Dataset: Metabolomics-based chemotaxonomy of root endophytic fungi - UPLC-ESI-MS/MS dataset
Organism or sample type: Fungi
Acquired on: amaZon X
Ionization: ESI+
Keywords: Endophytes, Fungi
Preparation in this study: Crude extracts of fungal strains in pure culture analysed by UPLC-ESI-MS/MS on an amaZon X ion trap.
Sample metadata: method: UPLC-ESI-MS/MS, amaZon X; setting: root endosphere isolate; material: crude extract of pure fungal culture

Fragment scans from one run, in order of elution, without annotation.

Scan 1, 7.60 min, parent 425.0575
#m/z (Th),rel. int.
168.9980,19
251.0330,22
253.0341,14
267.0341,25
268.9656,27
271.1431,17
277.0660,15
282.9817,19
295.0100,19
321.0065,19
325.0756,23
337.0530,19
338.9269,16
350.9777,18
367.1384,21
369.0909,16
380.0616,14
389.0919,90
405.0180,86
406.1420,30
407.0862,100
408.0641,41

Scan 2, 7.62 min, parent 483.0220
#m/z (Th),rel. int.
135.1780,26
149.0844,11
271.0240,13
295.9905,16
297.0535,12
310.0090,12
319.0529,15
332.8972,14
338.9672,52
348.0197,17
372.1156,16
386.2020,15
404.0258,12
423.0486,35
445.9742,14
451.1085,23
454.1468,11
463.0530,100
464.0497,12
464.6723,24
465.1253,52
466.0477,47

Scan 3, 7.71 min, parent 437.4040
#m/z (Th),rel. int.
196.9905,7
229.0366,9
232.0221,6
242.8599,6
248.9608,6
262.9787,7
268.0643,6
272.9908,11
294.9596,5
296.9875,7
302.9564,100
303.9460,18
337.1049,7
363.7748,6
375.0679,7
376.9899,11
391.0666,6
393.1469,6
417.0384,21
417.9624,7
419.0580,41
420.0849,12

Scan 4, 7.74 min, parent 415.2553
#m/z (Th),rel. int.
115.0396,2
117.0769,4
119.0491,100
120.0246,9
127.0268,8
133.0313,12
150.8130,2
171.0218,2
181.1475,2
216.9272,2
229.8342,2
243.0029,3
246.9452,5
251.1722,2
258.9323,3
259.2077,2
276.9896,10
278.9701,9
294.9381,28
395.0459,3
396.9947,20
407.0555,2

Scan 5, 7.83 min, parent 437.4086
#m/z (Th),rel. int.
239.2069,12
242.9325,11
249.0846,13
267.8340,11
281.0354,11
295.0024,16
303.0440,23
304.9323,14
334.0726,10
337.0790,11
378.0027,11
379.0049,16
387.9907,13
391.0304,25
393.1303,10
402.0277,17
409.1342,22
415.9912,16
417.0966,44
419.0717,100
420.0665,26
421.2114,10

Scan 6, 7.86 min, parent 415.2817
#m/z (Th),rel. int.
119.0273,100
132.9501,9
163.0528,23
176.9945,8
242.9878,14
246.8970,13
256.9774,7
276.8853,10
280.0530,9
294.9117,22
298.8967,9
300.9992,8
307.9280,7
335.8348,8
377.9730,9
395.1744,40
395.8657,7
396.1046,7
396.3858,10
396.8607,17
397.1134,13
398.0486,7

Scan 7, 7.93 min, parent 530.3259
#m/z (Th),rel. int.
220.0094,1
236.0401,6
358.2126,1
372.0861,18
373.0539,5
387.0218,1
390.0801,3
412.0756,12
413.1869,3
476.1686,7
477.1980,2
478.1988,2
479.1791,2
494.2010,45
495.1855,13
496.2415,20
496.7854,1
497.2943,4
510.1222,3
511.1382,3
512.2181,100
513.2329,26

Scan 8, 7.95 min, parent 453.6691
#m/z (Th),rel. int.
177.1349,29
207.0204,35
211.9597,30
222.8966,31
279.0862,35
281.0108,43
282.9411,32
298.9985,50
301.9908,34
322.8654,40
349.7098,27
361.0602,38
376.6505,40
391.0475,31
396.9596,31
407.1184,28
410.0668,28
417.0677,38
434.9826,100
435.9769,73
437.0850,89
445.8966,28

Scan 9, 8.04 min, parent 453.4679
#m/z (Th),rel. int.
156.9484,49
183.9282,22
248.0843,23
252.8966,27
265.0503,39
279.0842,23
299.0238,23
299.9077,23
313.0576,27
339.0507,28
342.2744,23
377.1217,26
389.0341,47
393.0871,29
404.9333,38
407.0390,37
416.8740,33
421.1466,27
434.0061,28
435.0423,100
436.1814,42
436.9042,27

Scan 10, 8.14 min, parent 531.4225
#m/z (Th),rel. int.
205.0765,12
211.0622,11
216.8511,13
219.9760,28
234.9984,100
235.8973,10
237.1055,16
242.8699,46
244.0121,30
261.0811,20
278.9141,31
306.9402,68
308.0582,21
333.1154,10
360.7782,10
375.9280,12
393.0847,11
396.9511,91
410.9490,97
411.9468,32
512.2198,66
521.0532,18

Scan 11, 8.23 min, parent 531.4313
#m/z (Th),rel. int.
206.0529,10
219.9880,9
235.0302,38
236.0686,9
242.9358,11
261.0140,12
278.9783,12
306.9753,33
371.9816,9
397.0331,48
397.8081,11
410.9953,50
412.0533,8
438.5229,9
455.1476,9
467.9785,9
468.9153,22
494.1290,30
496.3346,18
512.2529,100
513.2017,47
514.3077,11

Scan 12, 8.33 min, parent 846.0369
#m/z (Th),rel. int.
324.8969,14
414.9958,100
430.9278,13
431.9558,20
436.9782,18
437.9182,13
454.9749,19
494.9747,20
531.1064,21
600.9335,18
615.2954,22
656.6467,17
675.8093,14
678.0978,14
735.7405,16
752.9503,18
761.6807,27
777.7405,16
796.3031,20
809.1580,26
825.4010,22
826.4226,17

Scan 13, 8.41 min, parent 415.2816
#m/z (Th),rel. int.
114.9089,1
115.9590,1
117.1041,4
119.0828,100
120.0596,7
126.9891,6
133.0285,19
134.0403,3
144.9471,6
151.0640,4
216.2476,1
246.8394,6
247.9200,1
258.9590,4
259.9247,2
276.9450,14
279.0373,10
284.9341,2
294.9218,27
396.9708,22
398.0103,2

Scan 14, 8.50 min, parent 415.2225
#m/z (Th),rel. int.
115.0770,2
117.0636,2
119.0498,100
120.0479,10
126.9791,2
132.9968,17
151.0845,1
246.7292,2
246.9853,3
247.8247,2
250.9668,1
258.9556,3
260.0188,2
276.9449,9
279.0074,7
280.0215,2
284.9680,2
294.9238,23
355.0449,2
394.8571,2
397.0154,12
397.9997,2

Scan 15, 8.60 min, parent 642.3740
#m/z (Th),rel. int.
236.0678,36
278.0402,5
362.1141,8
372.0553,26
402.1544,7
412.1169,43
413.1350,10
476.2095,7
478.2365,21
479.1534,6
494.2048,69
495.2119,26
496.2305,56
497.1859,11
501.1582,10
512.2435,100
513.2222,29
514.1915,12
530.2437,38
554.1735,11
554.3520,5
555.1664,5

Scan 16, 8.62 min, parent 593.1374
#m/z (Th),rel. int.
202.9280,34
222.0530,30
256.9507,29
274.0848,31
290.9514,37
303.0407,37
325.0293,88
330.9951,28
361.0356,100
400.9366,46
414.1603,77
461.0070,77
477.0848,29
479.0273,36
481.0559,38
556.9829,38
557.3179,32
562.0664,28
573.2535,84
574.0349,28
574.2709,80
576.1804,50

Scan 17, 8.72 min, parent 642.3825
#m/z (Th),rel. int.
236.0474,25
259.9727,7
277.9756,14
344.0248,8
372.0493,39
373.0299,8
390.1372,10
402.0717,13
412.0659,10
473.1705,6
478.1934,12
494.2173,83
495.2641,26
496.1872,42
497.1891,14
505.9659,18
512.2218,100
513.2073,21
514.2286,12
530.2427,22
554.2676,22
555.3097,10

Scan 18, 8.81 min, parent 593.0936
#m/z (Th),rel. int.
245.0458,21
302.0893,24
329.1194,39
343.0378,26
358.9509,25
361.0447,34
392.9232,21
424.9344,18
449.0251,19
450.8976,17
461.0728,100
479.2503,18
501.0054,20
533.1261,16
551.1781,18
557.2751,27
559.1484,26
562.1234,17
573.2542,16
574.0811,28
575.3231,25
577.4132,19

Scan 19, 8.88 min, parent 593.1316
#m/z (Th),rel. int.
249.0117,23
307.0181,27
328.9786,29
334.0778,20
343.1605,35
361.0644,38
371.8665,21
385.0474,27
395.0517,25
401.1108,26
412.9281,22
418.1515,23
446.0800,22
457.1980,29
460.9981,100
461.9903,31
477.0101,22
479.1718,22
561.1575,28
573.1222,29
574.2594,32
575.1863,37

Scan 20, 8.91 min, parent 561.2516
#m/z (Th),rel. int.
258.9660,15
273.0984,15
335.0529,16
365.2104,16
413.0675,16
427.0361,24
429.0651,100
430.0388,23
443.0603,12
445.0118,20
457.1585,26
458.1160,13
469.0865,13
475.1677,12
509.3159,15
513.1108,20
527.2330,20
528.3977,15
529.2155,50
530.0806,15
542.2697,18
543.2631,23

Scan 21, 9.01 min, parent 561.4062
#m/z (Th),rel. int.
260.9977,32
288.9598,25
292.9968,31
335.0014,41
343.0240,32
411.0983,30
416.9717,35
429.0604,100
430.0355,35
443.0486,47
445.1190,35
461.1160,30
471.0799,37
511.1224,33
514.0670,31
527.2159,79
529.1426,51
530.1455,31
541.1929,45
542.2872,43
543.2683,29
544.2274,26

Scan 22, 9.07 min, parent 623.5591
#m/z (Th),rel. int.
223.0143,4
350.9480,5
368.9292,43
370.0380,8
381.1469,6
405.0586,4
422.9974,100
424.0475,12
440.9970,12
442.0794,6
477.1611,44
478.0515,9
495.1555,49
496.0974,14
507.1449,6
512.3130,5
551.0797,72
552.0889,27
569.1325,81
570.1633,8
593.2094,4
604.2910,8

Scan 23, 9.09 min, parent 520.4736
#m/z (Th),rel. int.
184.0136,100
185.0184,3
287.1156,1
293.9308,1
322.8343,2
355.8518,1
374.0530,1
405.9913,1
409.0534,1
415.1024,2
427.8363,2
431.0663,3
439.0503,2
458.9872,2
461.1322,2
462.0842,1
499.7404,2
500.1181,1
500.2694,2
501.0777,3
502.1778,84
503.2080,20

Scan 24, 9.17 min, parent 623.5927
#m/z (Th),rel. int.
295.8833,10
335.0104,11
349.8767,15
369.0060,34
407.0414,10
423.0003,100
477.0591,58
477.8700,10
495.0720,50
496.1617,11
541.1758,11
551.0493,47
552.0989,20
561.1593,11
569.1348,51
578.0614,13
602.9677,16
603.2782,19
604.2309,11
605.1152,16
606.2746,10
621.2550,24

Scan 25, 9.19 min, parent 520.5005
#m/z (Th),rel. int.
183.9742,33
185.0135,1
421.2093,1
431.1298,1
501.0931,2
502.1891,100
503.1561,28
504.1918,1
511.5712,1

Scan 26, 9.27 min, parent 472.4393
#m/z (Th),rel. int.
216.0361,4
236.0230,10
236.9866,1
300.0809,2
326.9910,2
344.0544,4
357.9028,4
362.9109,1
365.0218,2
409.0024,1
426.1562,2
427.1480,2
435.1646,1
437.1234,3
440.1644,1
449.1479,1
452.2079,13
453.2129,10
454.1615,100
455.1753,35
455.9767,2
457.1783,1

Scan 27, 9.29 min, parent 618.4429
#m/z (Th),rel. int.
306.0259,12
352.9419,17
454.1131,11
459.1035,40
460.0135,15
483.0838,13
514.9280,11
518.1581,12
529.0311,20
530.1010,11
571.0815,11
580.2181,18
581.0673,15
581.2985,21
583.1885,13
598.0457,22
598.2935,12
598.7852,11
599.3258,100
600.3111,43
600.9202,11
601.2769,42

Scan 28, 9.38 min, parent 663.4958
#m/z (Th),rel. int.
331.7711,6
331.9921,12
394.0465,10
495.1245,32
496.1657,14
530.2227,6
536.2416,5
543.2365,5
549.1961,6
551.2045,66
552.2134,23
603.3096,7
607.3173,100
607.9629,5
608.2424,14
627.1652,8
629.1604,5
636.0851,5
643.3093,13
644.2708,9
644.4581,5
646.1849,5

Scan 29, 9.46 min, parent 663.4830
#m/z (Th),rel. int.
300.2407,5
473.2409,5
495.1263,24
496.1124,21
519.4205,6
551.2156,98
552.2019,20
555.2825,5
602.0730,5
603.2238,7
607.3190,100
608.2958,26
620.3110,5
643.0165,8
643.3264,11
644.1114,6
645.0867,5
645.3418,6
646.3630,7
647.2181,6
654.1710,5
661.3901,14

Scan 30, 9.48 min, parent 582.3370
#m/z (Th),rel. int.
236.0159,5
324.0471,3
349.0527,15
351.0107,4
375.0312,19
375.9764,6
452.1447,51
452.3269,5
453.1569,19
470.1971,100
471.1606,29
471.3840,5
480.9402,4
482.8985,3
522.1768,3
534.8464,3
546.0361,3
548.3362,3
562.1133,3
563.0854,7
563.3035,3
564.1896,10
